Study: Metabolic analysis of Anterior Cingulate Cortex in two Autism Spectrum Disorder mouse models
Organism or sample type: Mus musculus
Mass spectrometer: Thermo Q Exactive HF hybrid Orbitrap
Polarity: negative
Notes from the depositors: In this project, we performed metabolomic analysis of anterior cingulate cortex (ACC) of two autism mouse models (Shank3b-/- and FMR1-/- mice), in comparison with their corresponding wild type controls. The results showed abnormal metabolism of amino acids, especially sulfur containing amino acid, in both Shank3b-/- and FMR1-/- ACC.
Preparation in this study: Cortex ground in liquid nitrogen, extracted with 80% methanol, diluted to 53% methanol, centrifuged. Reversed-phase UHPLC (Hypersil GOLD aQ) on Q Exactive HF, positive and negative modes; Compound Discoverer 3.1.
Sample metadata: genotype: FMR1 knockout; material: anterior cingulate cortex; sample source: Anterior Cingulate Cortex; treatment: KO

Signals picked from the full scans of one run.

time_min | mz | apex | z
14.38 | 449.328 | 5.4e5 | -
14.38 | 383.292 | 4.4e5 | -
14.38 | 478.295 | 3.2e5 | -
14.38 | 371.067 | 2.0e5 | -
14.38 | 385.217 | 1.4e5 | -
14.38 | 321.171 | 1.4e5 | -
14.38 | 650.369 | 1.2e5 | -
14.40 | 474.154 | 1.1e5 | -
14.40 | 500.153 | 1.1e5 | -
14.42 | 381.191 | 7.9e5 | -
14.42 | 578.328 | 5.3e5 | 1
14.42 | 431.318 | 3.1e5 | -
14.42 | 477.248 | 1.7e5 | -
14.42 | 439.236 | 1.2e5 | -
14.43 | 388.287 | 8.2e5 | -
14.43 | 435.134 | 5.9e5 | 1
14.43 | 641.219 | 5.1e5 | -
14.43 | 452.279 | 3.2e5 | -
14.43 | 640.221 | 3.1e5 | -
14.43 | 487.254 | 2.3e5 | -
14.43 | 844.609 | 2.2e5 | -
14.43 | 919.486 | 1.8e5 | -
14.43 | 492.123 | 1.8e5 | -
14.43 | 548.149 | 1.5e5 | -
14.43 | 115.077 | 1.4e5 | -
14.43 | 567.226 | 1.3e5 | -
14.45 | 131.070 | 1.2e6 | -
14.45 | 606.283 | 9.6e5 | 1
14.45 | 422.120 | 7.9e5 | -
14.45 | 381.349 | 5.7e5 | -
14.45 | 311.206 | 5.6e5 | -
14.45 | 168.963 | 5.4e5 | -
14.45 | 924.458 | 5.1e5 | -
14.45 | 131.073 | 4.9e5 | -
14.45 | 405.212 | 4.6e5 | -
14.45 | 578.349 | 4.4e5 | -
14.45 | 619.446 | 4.3e5 | -
14.45 | 325.275 | 3.9e5 | -
14.45 | 131.321 | 3.7e5 | -
14.45 | 626.383 | 3.6e5 | -
14.45 | 506.349 | 3.5e5 | -
14.45 | 835.535 | 2.9e5 | -
14.45 | 509.133 | 2.5e5 | -
14.45 | 397.169 | 2.3e5 | -
14.45 | 182.979 | 2.3e5 | -
14.45 | 245.195 | 2.1e5 | -
14.45 | 490.126 | 1.9e5 | -
14.45 | 640.400 | 1.7e5 | -
14.45 | 508.136 | 1.7e5 | -
14.45 | 453.199 | 1.5e5 | -
14.45 | 537.235 | 1.3e5 | -
14.46 | 359.242 | 1.1e6 | -
14.46 | 1025.566 | 1.1e6 | 1
14.46 | 589.434 | 9.4e5 | 1
14.46 | 353.143 | 7.3e5 | -
14.46 | 463.226 | 7.0e5 | -
14.46 | 358.246 | 6.9e5 | -
14.46 | 429.181 | 5.0e5 | -
14.46 | 430.178 | 4.9e5 | -
14.46 | 608.321 | 4.8e5 | -
14.46 | 108.997 | 4.6e5 | -
14.46 | 466.127 | 4.5e5 | -
14.46 | 380.217 | 4.3e5 | -
14.46 | 653.396 | 4.2e5 | -
14.46 | 324.193 | 3.1e5 | -
14.46 | 653.302 | 2.7e5 | -
14.46 | 356.282 | 2.6e5 | -
14.46 | 464.129 | 2.5e5 | -
14.46 | 792.577 | 2.1e5 | -
14.46 | 499.218 | 1.8e5 | -
14.46 | 455.211 | 1.7e5 | -
14.48 | 840.488 | 7.5e5 | -
14.48 | 315.235 | 7.5e5 | -
14.48 | 701.354 | 6.9e5 | -
14.48 | 600.205 | 5.9e5 | 1
14.48 | 125.070 | 5.1e5 | -
14.48 | 285.244 | 5.1e5 | -
14.48 | 421.204 | 4.9e5 | -
14.48 | 462.164 | 3.8e5 | -
14.48 | 491.122 | 3.8e5 | -
14.48 | 582.283 | 3.6e5 | -
14.48 | 695.313 | 3.4e5 | -
14.48 | 505.138 | 3.3e5 | 1
14.48 | 394.234 | 3.0e5 | -
14.48 | 392.235 | 2.6e5 | -
14.48 | 125.073 | 2.5e5 | -
14.48 | 428.203 | 2.3e5 | -
14.48 | 200.990 | 2.2e5 | -
14.48 | 487.168 | 2.1e5 | -
14.48 | 309.244 | 2.1e5 | -
14.48 | 321.295 | 1.9e5 | -
14.48 | 472.211 | 1.8e5 | -
14.48 | 699.365 | 1.8e5 | -
14.48 | 134.993 | 1.3e5 | -
14.49 | 301.218 | 1.2e6 | -
14.49 | 347.243 | 7.5e5 | -
14.49 | 552.310 | 5.9e5 | -
14.49 | 380.260 | 4.2e5 | -
14.49 | 1067.613 | 3.6e5 | -
14.49 | 353.307 | 3.1e5 | -
14.49 | 661.401 | 2.8e5 | -
14.49 | 612.332 | 2.5e5 | -
14.49 | 455.121 | 1.9e5 | -
14.49 | 492.230 | 1.5e5 | -
14.51 | 381.186 | 6.0e5 | -
14.51 | 291.233 | 4.3e5 | -
14.51 | 642.343 | 3.1e5 | -
14.51 | 323.198 | 3.0e5 | -
14.51 | 621.306 | 2.5e5 | -
14.52 | 528.310 | 1.1e6 | -
14.52 | 546.285 | 5.3e5 | -
14.52 | 563.418 | 3.8e5 | -
14.52 | 627.381 | 3.0e5 | -
14.53 | 496.269 | 1.0e6 | -
14.53 | 347.259 | 8.2e5 | -
14.53 | 1040.634 | 7.0e5 | -
14.53 | 431.265 | 6.8e5 | -
14.53 | 412.344 | 6.4e5 | -
14.54 | 692.444 | 1.1e6 | -
14.54 | 505.194 | 1.0e6 | -
14.54 | 747.470 | 1.0e6 | -
14.54 | 552.295 | 8.8e5 | -
14.54 | 447.274 | 8.7e5 | -
14.54 | 772.416 | 8.0e5 | -
14.54 | 249.186 | 7.5e5 | -
14.54 | 771.416 | 6.1e5 | -
14.54 | 680.235 | 6.0e5 | -
14.54 | 101.934 | 5.9e5 | -
14.54 | 772.530 | 5.3e5 | 1
14.54 | 722.514 | 4.7e5 | -
14.55 | 325.446 | 1.2e6 | -
14.55 | 625.383 | 1.0e6 | -
14.55 | 297.223 | 9.2e5 | -
14.55 | 281.228 | 8.4e5 | -
14.55 | 353.217 | 4.9e5 | -
14.55 | 722.475 | 3.7e5 | -
14.57 | 953.622 | 1.1e6 | 1
14.57 | 414.188 | 8.9e5 | -
14.57 | 450.263 | 6.0e5 | -
14.57 | 467.123 | 4.9e5 | -
14.57 | 378.219 | 4.7e5 | -
14.57 | 481.334 | 7.5e5 | -
14.58 | 115.943 | 4.5e5 | -
14.59 | 625.146 | 7.7e5 | -
14.59 | 115.898 | 4.1e5 | -
14.60 | 853.650 | 1.2e6 | -
14.60 | 697.473 | 1.0e6 | -
14.60 | 478.214 | 9.4e5 | -
14.60 | 304.103 | 9.4e5 | -
14.60 | 156.363 | 8.9e5 | -
14.60 | 523.219 | 8.9e5 | -
14.60 | 723.470 | 8.4e5 | -
14.60 | 407.266 | 5.6e5 | -
14.61 | 223.029 | 1.2e6 | -
14.61 | 306.092 | 1.2e6 | -
14.61 | 591.464 | 1.2e6 | -
14.61 | 156.359 | 1.2e6 | -
14.61 | 304.829 | 1.2e6 | -
14.61 | 436.254 | 1.1e6 | -
14.61 | 301.649 | 1.1e6 | -
14.61 | 522.221 | 1.1e6 | -
14.61 | 479.142 | 1.0e6 | -
14.61 | 423.275 | 9.7e5 | -
14.61 | 239.060 | 8.0e5 | -
14.61 | 365.252 | 7.9e5 | -
14.62 | 306.941 | 8.5e5 | -
14.62 | 449.219 | 6.2e5 | -
14.63 | 481.192 | 1.1e6 | -
14.63 | 305.851 | 8.6e5 | -
14.63 | 775.451 | 8.3e5 | -
14.63 | 698.474 | 8.0e5 | -
14.63 | 156.610 | 5.0e5 | -
14.65 | 559.474 | 1.1e6 | -
14.65 | 277.620 | 9.8e5 | -
14.65 | 456.194 | 8.9e5 | -
14.65 | 150.359 | 3.7e5 | -
14.67 | 384.262 | 1.2e6 | -
14.67 | 280.652 | 9.2e5 | -
14.67 | 277.826 | 9.1e5 | -
14.67 | 341.251 | 8.9e5 | -
14.67 | 581.457 | 8.9e5 | -
14.67 | 418.232 | 7.5e5 | -
14.67 | 827.645 | 5.4e5 | -
14.67 | 567.463 | 5.4e5 | -
14.67 | 451.255 | 5.2e5 | -
14.67 | 840.578 | 4.6e5 | 1
14.67 | 485.226 | 2.9e5 | -
14.67 | 280.149 | 1.1e6 | -
14.67 | 131.945 | 5.6e5 | -
14.67 | 919.487 | 4.7e5 | -
14.67 | 404.216 | 3.9e5 | -
14.67 | 277.218 | 3.6e5 | -
14.67 | 459.192 | 3.3e5 | -
14.67 | 690.400 | 3.2e5 | -
14.67 | 129.056 | 2.5e5 | -
14.67 | 481.208 | 2.5e5 | -
14.69 | 378.219 | 9.6e5 | -
14.69 | 405.212 | 8.2e5 | 1
14.69 | 364.204 | 7.7e5 | -
14.69 | 473.207 | 6.7e5 | -
14.69 | 425.220 | 5.1e5 | -
14.69 | 627.383 | 3.7e5 | -
14.69 | 639.224 | 3.6e5 | -
14.69 | 439.183 | 2.8e5 | -
14.69 | 228.206 | 1.7e5 | -
14.69 | 844.609 | 1.5e5 | -
14.70 | 465.125 | 1.2e6 | -
14.70 | 557.338 | 1.1e6 | 1
14.70 | 639.399 | 1.1e6 | 1
14.70 | 108.997 | 1.0e6 | -
14.70 | 498.154 | 1.0e6 | -
14.70 | 399.170 | 9.6e5 | -
14.70 | 568.327 | 9.2e5 | 1
14.70 | 497.155 | 8.5e5 | -
14.70 | 608.358 | 7.6e5 | 1
14.70 | 357.169 | 7.2e5 | -
14.70 | 338.271 | 7.0e5 | -
14.70 | 168.964 | 6.5e5 | -
14.70 | 349.224 | 6.4e5 | -
14.70 | 454.256 | 5.2e5 | -
14.70 | 392.235 | 5.0e5 | -
14.70 | 200.990 | 4.8e5 | -
14.70 | 454.214 | 4.7e5 | -
14.70 | 182.979 | 4.7e5 | -
14.70 | 403.196 | 4.4e5 | -
14.70 | 464.129 | 3.3e5 | -
14.70 | 167.019 | 3.2e5 | -
14.70 | 437.239 | 3.0e5 | -
14.70 | 453.199 | 2.8e5 | -
14.70 | 620.359 | 2.5e5 | -
14.70 | 458.350 | 2.5e5 | -
14.70 | 468.230 | 2.2e5 | -
14.70 | 115.040 | 2.1e5 | -
14.70 | 215.005 | 1.8e5 | -
14.70 | 854.498 | 1.5e5 | -
14.72 | 594.343 | 6.9e5 | 1
14.72 | 601.364 | 6.3e5 | -
14.72 | 638.370 | 6.1e5 | -
14.72 | 499.152 | 6.0e5 | -
14.72 | 455.211 | 5.2e5 | 1
14.72 | 353.216 | 5.2e5 | -
14.72 | 559.306 | 4.6e5 | -
14.72 | 435.204 | 4.6e5 | -
14.72 | 409.247 | 4.4e5 | -
14.72 | 518.290 | 4.3e5 | -
14.72 | 687.404 | 4.3e5 | -
14.72 | 491.122 | 3.8e5 | -
14.72 | 645.391 | 3.7e5 | -
14.72 | 499.219 | 2.9e5 | -
14.72 | 819.597 | 2.7e5 | -
14.72 | 439.236 | 2.6e5 | -
14.72 | 509.133 | 2.6e5 | -
14.72 | 469.226 | 2.4e5 | -
14.72 | 582.343 | 2.4e5 | -
14.72 | 472.212 | 2.1e5 | -
14.72 | 135.895 | 1.9e5 | -
14.72 | 349.237 | 1.9e5 | -
14.72 | 145.030 | 1.6e5 | -
14.73 | 355.322 | 8.9e5 | -
14.73 | 158.939 | 8.6e5 | -
14.73 | 313.222 | 4.0e5 | -
14.73 | 114.934 | 3.6e5 | -
14.73 | 230.870 | 3.5e5 | -
14.73 | 292.229 | 3.5e5 | -
14.73 | 391.227 | 3.3e5 | -
14.73 | 487.169 | 3.2e5 | -
14.73 | 435.134 | 3.1e5 | -
14.73 | 201.860 | 3.1e5 | -
14.73 | 217.854 | 2.8e5 | -
14.73 | 323.260 | 2.7e5 | -
14.73 | 398.229 | 2.4e5 | -
14.73 | 346.248 | 2.3e5 | -
14.73 | 842.485 | 1.9e5 | -
14.73 | 194.031 | 1.5e5 | -
14.75 | 652.385 | 8.5e5 | 1
14.75 | 437.292 | 8.3e5 | -
14.75 | 536.300 | 5.5e5 | -
14.75 | 397.237 | 4.7e5 | -
14.75 | 421.136 | 4.5e5 | -
14.75 | 592.363 | 3.9e5 | -
14.75 | 115.945 | 3.4e5 | -
14.75 | 305.049 | 3.1e5 | -
14.75 | 757.335 | 2.9e5 | 1
14.75 | 423.349 | 2.5e5 | -
14.75 | 115.916 | 2.3e5 | -
14.75 | 236.978 | 1.7e5 | -
14.75 | 395.087 | 1.6e5 | -
14.75 | 455.252 | 1.5e5 | -
14.76 | 604.364 | 9.7e5 | 1
14.76 | 347.243 | 9.1e5 | 1
14.76 | 115.898 | 5.2e5 | -
14.76 | 352.286 | 4.6e5 | -
14.76 | 740.438 | 3.7e5 | -
14.76 | 726.422 | 3.2e5 | 1
14.76 | 564.332 | 3.0e5 | -
14.76 | 946.495 | 2.1e5 | -
14.76 | 596.359 | 2.1e5 | -
14.76 | 152.020 | 2.1e5 | -
14.76 | 618.343 | 1.9e5 | -
14.76 | 230.940 | 1.9e5 | -
14.76 | 197.023 | 1.7e5 | -
14.78 | 435.253 | 9.3e5 | -
14.78 | 313.240 | 3.9e5 | -
14.78 | 867.598 | 3.4e5 | -
14.78 | 131.014 | 3.3e5 | -
14.78 | 768.396 | 2.7e5 | -
14.78 | 664.422 | 2.4e5 | -
14.78 | 177.056 | 2.2e5 | -
14.78 | 276.054 | 2.2e5 | -
14.78 | 238.970 | 2.1e5 | -
14.79 | 138.587 | 1.0e6 | -
14.79 | 1049.681 | 9.7e5 | 1
14.79 | 530.302 | 7.6e5 | -
14.79 | 554.111 | 6.9e5 | -
14.79 | 636.351 | 6.5e5 | -
14.79 | 494.326 | 5.0e5 | -
14.79 | 1166.150 | 4.3e5 | -
14.79 | 664.385 | 3.2e5 | -
14.79 | 141.929 | 3.1e5 | -
14.81 | 1245.899 | 7.8e5 | 1
14.81 | 531.231 | 4.1e5 | -
14.81 | 138.838 | 3.1e5 | -
14.81 | 532.301 | 3.1e5 | -
14.81 | 358.297 | 7.9e5 | -
14.81 | 973.627 | 6.6e5 | -
14.81 | 138.591 | 4.4e5 | -
14.81 | 825.587 | 3.2e5 | -
14.81 | 153.016 | 2.7e5 | -
14.83 | 641.465 | 9.8e5 | 1
14.83 | 375.274 | 9.4e5 | -
14.83 | 411.274 | 7.0e5 | -
14.83 | 388.254 | 6.6e5 | -
14.83 | 1165.147 | 5.1e5 | -
14.84 | 1028.789 | 5.9e5 | -
14.84 | 727.451 | 5.0e5 | -
14.84 | 682.359 | 4.9e5 | -
14.84 | 823.635 | 1.2e6 | -
14.84 | 583.473 | 1.1e6 | -
14.84 | 627.415 | 9.9e5 | -
14.84 | 394.234 | 6.7e5 | -
14.84 | 710.426 | 5.5e5 | -
14.84 | 930.499 | 5.1e5 | -
14.84 | 696.412 | 4.9e5 | -
14.84 | 114.185 | 3.6e5 | -
14.85 | 309.242 | 1.2e6 | -
14.85 | 253.828 | 1.0e6 | -
14.85 | 433.192 | 9.8e5 | -
14.85 | 542.467 | 9.5e5 | -
14.85 | 389.251 | 7.7e5 | -
14.85 | 105.018 | 6.7e5 | -
14.85 | 634.374 | 5.1e5 | -
14.86 | 552.332 | 7.5e5 | -
14.86 | 205.087 | 7.2e5 | -
14.86 | 351.221 | 5.8e5 | -
14.86 | 254.817 | 6.9e5 | -
14.86 | 605.464 | 4.7e5 | -
14.87 | 362.262 | 1.1e6 | -
14.87 | 191.072 | 6.3e5 | -
14.87 | 374.277 | 4.6e5 | -
14.88 | 489.278 | 6.5e5 | -
14.88 | 433.333 | 5.5e5 | -
14.88 | 203.946 | 3.5e5 | -
14.88 | 417.242 | 7.8e5 | -
14.88 | 190.075 | 4.3e5 | -
14.89 | 559.472 | 7.1e5 | -
14.89 | 816.578 | 4.5e5 | -
14.89 | 664.348 | 3.1e5 | -
14.91 | 337.205 | 9.0e5 | -
14.91 | 537.490 | 7.3e5 | -
14.91 | 866.593 | 5.7e5 | -
14.91 | 548.408 | 4.2e5 | -
14.91 | 171.139 | 2.4e5 | -
14.92 | 596.358 | 1.2e6 | -
14.92 | 652.294 | 7.6e5 | -
14.92 | 145.091 | 5.2e5 | -
14.92 | 556.319 | 5.2e5 | -
14.92 | 662.366 | 3.7e5 | -
14.93 | 566.347 | 9.3e5 | 1
14.93 | 325.275 | 4.9e5 | -
14.93 | 145.095 | 2.8e5 | -
14.94 | 919.488 | 5.1e5 | -
14.94 | 568.482 | 4.9e5 | -
14.94 | 349.224 | 4.7e5 | -
14.95 | 342.271 | 1.1e6 | -
14.95 | 679.447 | 8.0e5 | -
14.95 | 401.290 | 6.7e5 | -
14.95 | 794.573 | 5.9e5 | -
14.96 | 606.548 | 1.2e6 | -
14.96 | 680.446 | 9.9e5 | -
14.96 | 636.353 | 9.7e5 | -
14.96 | 630.379 | 7.7e5 | -
14.96 | 681.446 | 7.2e5 | -
14.96 | 904.685 | 7.2e5 | -
14.96 | 400.293 | 5.4e5 | -
14.96 | 914.505 | 4.7e5 | -
14.96 | 1179.160 | 3.3e5 | -
14.97 | 908.641 | 9.9e5 | -
14.97 | 280.612 | 7.0e5 | -
14.97 | 391.253 | 5.2e5 | -
14.97 | 223.029 | 4.4e5 | -
